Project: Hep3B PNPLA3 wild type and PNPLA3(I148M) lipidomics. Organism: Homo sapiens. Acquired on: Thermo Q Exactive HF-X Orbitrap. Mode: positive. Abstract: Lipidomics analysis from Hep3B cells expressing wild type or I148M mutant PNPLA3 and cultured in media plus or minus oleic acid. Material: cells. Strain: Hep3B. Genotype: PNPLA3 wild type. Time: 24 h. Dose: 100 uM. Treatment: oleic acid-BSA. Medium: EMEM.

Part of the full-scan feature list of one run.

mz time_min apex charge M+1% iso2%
655.5646 14.71 5.9e5 - - -
641.5120 14.71 5.2e5 - - -
782.6519 14.72 8.6e5 1 61 -
706.5375 14.72 7.5e5 - - -
683.5005 14.72 6.9e5 1 60 -
1311.8512 14.73 4.0e6 1 85 43
1328.8773 14.73 2.1e6 1 88 32
1333.8327 14.73 1.7e6 1 87 35
672.5641 14.73 6.5e5 - - -
1120.7703 14.73 6.3e5 - - -
1456.1388 14.73 5.7e5 - - -
662.5718 14.75 2.7e6 - - -
1481.1500 14.75 9.8e5 1 73 41
688.5871 14.76 7.4e6 1 53 13
712.5870 14.76 2.4e6 1 59 -
709.5168 14.76 1.7e6 1 58 22
717.5432 14.76 1.2e6 1 50 -
754.6159 14.76 5.3e5 - - -
693.5426 14.78 4.0e6 1 45 14
988.7293 14.78 2.6e6 1 57 21
667.5272 14.78 1.7e6 1 43 -
671.5610 14.78 1.2e6 - - -
862.6290 14.78 1.1e6 - - -
339.2891 14.78 8.9e5 1 25 -
1124.7654 14.78 8.2e5 - - -
663.5756 14.80 9.9e5 1 39 -
734.6054 14.80 7.5e5 - - -
227.0702 14.81 1.5e6 - - -
341.3047 14.84 1.0e6 - - -
686.5722 14.86 6.7e6 1 44 -
691.5268 14.86 5.1e6 1 45 -
707.4997 14.86 2.3e6 1 48 -
669.5455 14.86 9.3e5 1 33 -
729.6608 14.87 2.0e6 1 40 15
480.5138 14.87 5.5e5 - - -
1005.8555 14.90 1.2e6 1 74 -
723.6016 14.92 4.1e6 1 49 -
776.6159 14.92 3.3e6 1 48 13
1027.9128 14.92 1.1e6 1 79 -
654.5791 14.92 9.6e5 1 47 -
1175.8135 14.92 8.6e5 1 73 -
863.6329 14.92 7.2e5 - - -
860.6161 14.92 6.6e5 - - -
760.6187 14.92 6.3e5 - - -
614.5868 14.92 5.7e5 1 46 -
648.6276 14.92 5.3e5 - - -
1151.8136 14.93 4.8e6 1 63 24
1156.7694 14.93 4.0e6 1 73 24
745.6561 14.93 4.0e6 - - -
707.6051 14.93 1.7e6 1 45 -
831.6941 14.93 1.6e6 1 58 20
630.6179 14.93 1.4e6 1 50 13
1116.7770 14.93 1.4e6 1 66 -
632.5976 14.93 6.0e5 1 57 -
780.5904 14.93 5.8e5 1 51 -
271.1515 14.95 6.7e5 - - -
659.5127 14.95 6.0e5 - - -
688.5873 14.96 5.2e6 1 48 12
693.5428 14.96 4.3e6 1 53 13
709.5174 14.96 2.0e6 1 46 15
761.6499 14.96 1.8e6 - - -
671.5613 14.96 1.1e6 1 45 -
725.6073 14.96 5.7e5 - - -
760.6287 14.98 5.6e5 - - -
725.6869 14.99 6.3e5 - - -
739.5730 14.99 5.1e5 - - -
796.6649 15.01 8.4e5 1 68 -
747.6639 15.01 5.2e5 - - -
735.5322 15.02 5.6e6 1 49 16
697.5765 15.02 2.9e6 1 56 -
821.6506 15.02 2.6e6 - - -
822.6384 15.02 2.0e6 1 56 14
741.6137 15.02 1.7e6 1 47 -
415.3200 15.02 1.0e6 1 31 -
762.6546 15.02 8.4e5 - - -
1416.1269 15.02 6.4e5 1 71 -
234.0971 15.02 5.3e5 - - -
794.5672 15.04 2.2e6 1 38 -
631.5654 15.04 1.7e6 1 44 18
802.6772 15.04 1.3e6 - - -
828.6912 15.04 8.2e5 - - -
1314.0806 15.05 1.0e6 1 98 -
1337.8672 15.08 1.6e6 1 70 32
1354.8955 15.08 7.6e5 1 99 34
285.2422 15.08 5.1e5 - - -
591.4958 15.10 4.0e6 1 46 6
829.6813 15.10 1.9e6 1 53 -
512.4156 15.10 1.2e6 - - -
607.4700 15.10 9.7e5 1 38 -
848.6137 15.10 9.7e5 1 57 -
764.6401 15.10 8.8e5 1 63 -
790.5566 15.10 6.5e5 - - -
834.6037 15.10 6.3e5 - - -
538.5385 15.10 5.2e5 - - -
637.6233 15.10 5.1e5 - - -
1149.7989 15.10 5.1e5 - - -
1186.0183 15.12 4.9e6 1 84 38
1281.8413 15.12 2.0e6 1 89 44
369.3513 15.12 8.9e5 1 34 -
1160.0019 15.12 6.9e5 1 48 -
586.5402 15.13 5.0e6 1 44 -
551.5031 15.13 3.0e6 1 41 -
1181.0623 15.13 2.3e6 1 103 33
1150.7832 15.13 1.9e6 1 51 32
1228.0080 15.13 1.4e6 1 105 57
668.6171 15.13 1.3e6 1 31 -
679.4815 15.13 1.3e6 - - -
680.4810 15.14 1.8e6 1 43 -
1130.7536 15.14 1.5e6 1 89 -
604.6000 15.14 1.0e6 - - -
685.4992 15.14 1.0e6 1 54 -
571.4607 15.14 7.4e5 - - -
512.3004 15.14 5.4e5 - - -
688.5869 15.16 4.4e6 1 47 -
595.5295 15.16 4.0e6 1 44 10
1125.7982 15.16 3.1e6 1 68 23
540.4468 15.16 1.3e6 1 48 -
676.5875 15.16 9.1e5 - - -
1090.7625 15.16 7.9e5 1 78 -
665.4598 15.16 5.4e5 - - -
1254.0227 15.17 1.1e6 1 112 -
671.5605 15.17 8.5e5 1 37 -
367.3205 15.19 1.3e6 - - -
311.2577 15.19 8.0e5 - - -
341.1231 15.19 6.4e5 - - -
646.5382 15.21 1.0e6 - - -
638.4915 15.21 8.6e5 - - -
337.4696 15.21 6.5e5 - - -
1301.0179 15.21 5.9e5 - - -
302.3052 15.21 5.7e5 - - -
265.2525 15.22 3.2e6 1 20 -
247.2418 15.22 1.3e6 - - -
214.4554 15.22 1.3e6 - - -
638.8714 15.22 6.2e5 - - -
239.1488 15.22 5.2e5 - - -
756.5892 15.22 5.1e5 - - -
274.2738 15.23 2.9e6 - - -
1280.0398 15.23 2.0e6 1 85 53
644.4944 15.23 1.1e6 - - -
716.5516 15.23 9.7e5 - - -
694.5977 15.23 8.0e5 - - -
204.0978 15.23 6.3e5 - - -
850.6294 15.23 6.3e5 - - -
1326.0349 15.23 5.4e5 - - -
773.4852 15.23 5.1e5 - - -
663.4534 15.25 3.8e6 1 47 -
711.5137 15.25 2.1e6 1 31 -
705.4970 15.25 2.1e6 1 58 -
643.3134 15.25 1.3e6 - - -
633.8823 15.25 1.3e6 - - -
600.4678 15.25 1.2e6 - - -
704.5572 15.25 1.0e6 - - -
214.4595 15.25 9.2e5 - - -
689.5208 15.25 7.6e5 - - -
703.6543 15.25 7.1e5 - - -
246.2426 15.25 7.1e5 - - -
695.6000 15.25 6.6e5 - - -
644.3279 15.25 5.7e5 - - -
908.6492 15.25 5.6e5 - - -
972.7343 15.26 3.3e6 1 53 23
1283.1102 15.26 2.8e6 1 83 50
627.5329 15.26 1.3e6 1 41 -
269.2260 15.26 8.3e5 - - -
290.2688 15.26 7.2e5 - - -
798.6002 15.28 6.9e6 1 56 17
361.2734 15.28 2.6e6 1 29 -
287.2367 15.28 1.4e6 - - -
537.5352 15.28 9.9e5 - - -
723.5104 15.28 8.5e5 - - -
1164.7979 15.28 6.7e5 1 73 -
683.5009 15.29 6.7e6 1 46 16
1288.0649 15.29 4.8e6 1 87 39
824.6153 15.29 4.5e6 1 62 -
552.5713 15.29 4.3e6 1 37 10
730.5743 15.29 3.8e6 1 42 8
836.6154 15.29 2.9e6 1 46 -
828.6473 15.29 2.9e6 1 54 12
526.4311 15.29 1.9e6 - - -
866.6630 15.29 1.9e6 1 54 20
804.6380 15.29 1.2e6 1 25 -
806.6065 15.29 1.2e6 - - -
1070.7018 15.29 8.0e5 1 54 -
646.6116 15.29 6.9e5 1 44 -
630.6182 15.29 5.8e5 - - -
826.6790 15.31 4.5e6 1 50 12
825.6865 15.31 2.5e6 - - -
846.6372 15.31 2.5e6 1 58 -
808.6664 15.31 1.7e6 1 57 -
988.7290 15.31 9.9e5 1 64 38
632.5977 15.31 8.4e5 1 29 -
1312.0640 15.31 6.4e5 - - -
890.6622 15.31 5.3e5 1 60 -
776.6159 15.32 3.2e6 1 48 -
892.6801 15.32 7.2e5 1 59 -
688.5872 15.35 2.9e6 1 53 17
693.5432 15.35 2.6e6 1 49 15
709.5172 15.35 1.2e6 1 42 -
671.5609 15.35 5.0e5 - - -
740.6187 15.37 9.3e5 1 72 -
745.6564 15.38 5.2e6 - - -
730.6604 15.38 9.7e5 - - -
725.6872 15.38 8.4e5 - - -
749.6064 15.40 7.5e5 1 61 -
744.6483 15.40 7.2e5 - - -
746.6606 15.43 2.4e6 - - -
629.5498 15.43 5.4e5 - - -
365.3048 15.43 5.3e5 - - -
664.5874 15.45 3.8e6 - - -
725.6088 15.45 5.7e5 - - -
780.5901 15.46 6.5e6 1 55 12
669.5427 15.46 4.1e6 1 50 12
1134.7873 15.46 2.0e6 1 63 34
352.2456 15.46 8.0e5 - - -
798.6374 15.46 7.2e5 - - -
795.6378 15.46 5.0e5 - - -
685.5170 15.48 1.5e6 1 47 18
946.7188 15.48 1.4e6 1 60 20
759.6737 15.48 6.7e5 - - -
642.5792 15.49 6.3e6 1 43 11
620.5975 15.49 6.2e6 1 50 10
810.5993 15.49 2.5e6 1 51 -
664.6356 15.49 1.8e6 - - -
1325.8665 15.49 1.2e6 1 72 32
658.5538 15.49 6.9e5 1 38 -
1342.8935 15.49 6.4e5 1 95 35
739.5717 15.49 5.7e5 - - -
602.5869 15.51 6.8e6 1 41 11
772.6200 15.51 2.5e6 - - -
634.6128 15.51 1.1e6 1 52 -
656.5946 15.51 5.6e5 - - -
747.6085 15.51 5.2e5 - - -
806.6062 15.53 1.1e6 1 59 -
600.5695 15.54 1.1e6 1 43 -
892.6525 15.54 8.9e5 1 59 -
622.6265 15.54 7.4e5 1 35 -
578.5871 15.55 5.0e6 1 42 10
1028.9168 15.55 1.0e6 - - -
576.5714 15.57 3.4e6 1 43 -
594.5819 15.57 3.2e6 1 42 9
638.6187 15.57 7.6e5 1 34 -
616.5640 15.58 2.9e6 1 47 9
933.2702 15.58 2.0e6 1 84 79
631.5273 15.58 1.2e6 1 48 19
271.1515 15.58 1.1e6 - - -
626.5717 15.58 5.7e5 - - -
760.6945 15.58 5.7e5 1 46 -
747.6634 15.58 5.6e5 - - -
825.6183 15.58 5.3e5 - - -
724.6052 15.60 2.3e6 - - -
647.4589 15.60 1.4e6 1 48 -
1005.8566 15.60 1.2e6 1 71 -
217.1046 15.60 7.0e5 - - -
587.5486 15.60 5.1e5 - - -
713.6645 15.65 1.4e6 1 37 -
771.6379 15.65 1.4e6 - - -
1054.7081 15.65 7.6e5 1 58 -
1315.1389 15.65 6.7e5 1 129 -
1289.1328 15.65 6.7e5 1 78 -
892.6809 15.65 6.5e5 - - -
669.6287 15.66 4.9e6 1 56 16
686.6558 15.66 4.1e6 1 49 14
874.6311 15.66 4.0e6 1 57 24
684.5686 15.66 3.5e6 1 40 14
610.5911 15.66 1.2e6 1 47 -
729.6889 15.66 8.7e5 1 58 -
972.7333 15.66 8.3e5 1 75 -
695.5585 15.66 5.5e5 - - -
262.2530 15.66 5.3e5 - - -
848.6524 15.68 6.9e6 1 57 -
1314.2019 15.68 3.3e6 1 85 -
652.6231 15.68 6.8e5 - - -
832.6614 15.69 7.4e6 1 50 14
1481.2721 15.69 2.5e6 1 79 36
822.6358 15.69 2.0e6 1 58 -
821.6497 15.69 1.6e6 - - -
1478.2702 15.69 5.5e5 - - -
792.6706 15.71 6.5e6 1 57 18
795.6734 15.71 1.7e6 - - -
214.4541 15.71 9.7e5 - - -
814.1268 15.71 6.0e5 - - -
870.6327 15.71 6.0e5 - - -
748.6211 15.72 5.5e6 - - -
594.5813 15.72 2.3e6 - - -
649.6606 15.72 1.8e6 1 46 -
1645.3366 15.72 1.1e6 1 108 70
446.8325 15.72 8.0e5 2 48 -
770.6033 15.72 6.5e5 - - -
798.5976 15.72 6.3e5 - - -
858.7227 15.72 6.2e5 - - -
820.5115 15.74 3.2e6 - - -
807.9302 15.74 1.6e6 - - -
833.1590 15.74 1.5e6 - - -
853.6434 15.74 1.3e6 - - -
426.8210 15.74 7.4e5 - - -
790.5889 15.74 5.0e5 - - -
806.9382 15.75 3.0e6 - - -
1648.3451 15.75 1.8e6 1 79 50
821.5294 15.75 1.6e6 - - -
819.6929 15.75 1.6e6 1 45 28
1242.0069 15.75 1.5e6 2 102 -
897.6348 15.75 1.2e6 1 53 -
1231.5152 15.75 1.2e6 2 109 -
203.4231 15.75 7.7e5 - - -
809.5860 15.75 5.5e5 - - -
749.6240 15.77 3.0e6 1 28 -
1626.3628 15.77 2.5e6 1 114 65
916.6768 15.77 2.1e6 1 58 27
903.6528 15.77 2.0e6 1 55 22
658.5097 15.77 1.7e6 - - -
203.4171 15.77 1.3e6 2 16 -
836.1695 15.77 1.2e6 - - -
857.7197 15.77 1.2e6 - - -
825.1732 15.77 8.5e5 - - -
615.4869 15.77 8.1e5 - - -
203.6680 15.77 6.9e5 - - -
774.6372 15.78 2.6e6 1 54 16
426.3190 15.78 1.2e6 - - -
796.6767 15.78 9.8e5 - - -
971.6401 15.78 9.7e5 1 56 -
688.5868 15.78 6.9e5 - - -
854.6524 15.78 5.5e5 - - -
633.5801 15.80 1.8e6 1 50 -
814.6195 15.80 1.6e6 - - -
1587.2766 15.80 1.2e6 1 92 54
808.5825 15.80 9.8e5 - - -
814.5699 15.80 7.0e5 - - -
659.5964 15.81 2.0e6 1 48 -
1613.2915 15.81 1.4e6 1 91 54
796.5834 15.81 1.4e6 1 53 -
939.8462 15.81 1.4e6 1 71 -
706.5379 15.81 5.4e5 - - -
822.5971 15.83 2.0e6 1 60 -
1446.2115 15.83 5.6e5 - - -
1470.2187 15.84 6.8e5 1 98 -
848.6148 15.86 3.3e6 1 60 -
668.5913 15.86 2.0e6 1 55 -
1144.7710 15.86 7.4e5 1 68 -
690.6497 15.86 6.2e5 - - -
617.5501 15.86 5.1e5 - - -
642.5789 15.87 5.7e6 1 46 10
1122.7869 15.87 5.2e6 1 66 23
652.5876 15.87 2.0e6 1 50 -
1355.8774 15.87 1.8e6 1 70 41
1139.8120 15.87 1.1e6 1 77 -
1372.9039 15.87 8.4e5 - - -
647.5606 15.87 6.8e5 - - -
1277.1323 15.87 5.6e5 1 86 -
664.5870 15.89 3.3e6 - - -
690.6030 15.89 2.8e6 1 62 22
669.5428 15.89 2.4e6 1 45 -
657.5430 15.89 1.9e6 1 56 27
748.5841 15.89 1.8e6 1 52 -
664.6346 15.89 1.6e6 - - -
685.5158 15.89 8.9e5 1 54 -
1445.2086 15.89 7.2e5 - - -
673.5190 15.89 6.4e5 - - -
766.6549 15.90 3.2e6 1 50 17
806.6481 15.90 2.8e6 1 53 -
872.6416 15.90 1.7e6 1 55 -
695.5584 15.90 1.4e6 1 49 -
339.2891 15.90 1.0e6 - - -
711.5322 15.90 8.0e5 1 51 -
673.5772 15.90 6.6e5 - - -
341.3049 15.90 5.1e5 - - -
631.5271 15.92 1.5e6 1 55 -
626.5710 15.92 1.4e6 1 38 -
827.6332 15.92 1.2e6 - - -
782.5672 15.92 1.2e6 - - -
1178.8131 15.92 8.3e5 1 64 -
647.5010 15.92 5.9e5 - - -
716.6184 15.95 6.2e6 1 59 12
824.6519 15.95 4.1e6 1 44 -
721.5737 15.95 3.3e6 1 48 -
737.5477 15.95 1.7e6 1 55 -
838.6294 15.96 3.6e6 1 54 -
527.4346 15.96 6.8e5 - - -
709.6127 15.96 6.7e5 - - -
861.6837 15.96 6.2e5 - - -
812.6658 15.96 6.1e5 - - -
876.6459 15.99 1.0e6 - - -
864.6455 16.01 2.8e6 1 57 -
839.7000 16.02 5.6e6 1 55 22
877.6456 16.02 9.3e5 1 48 26
851.6734 16.05 1.7e6 1 38 -
787.7372 16.05 7.0e5 1 40 -
890.6621 16.05 5.2e5 1 67 -
850.6688 16.09 3.3e6 - - -
615.5799 16.09 1.1e6 - - -
868.6784 16.11 2.9e6 1 51 17
846.6254 16.11 1.5e6 1 46 -
1339.8825 16.12 6.9e6 1 79 34
593.5977 16.12 4.6e6 1 42 10
723.6017 16.12 4.6e6 - - -
1356.9091 16.12 3.7e6 1 79 40
1361.8648 16.12 2.3e6 1 83 36
678.6505 16.12 2.3e6 1 40 -
707.6058 16.12 1.8e6 - - -
648.6279 16.12 1.1e6 1 63 -
688.5205 16.12 1.0e6 - - -
790.6307 16.14 7.5e6 1 53 12
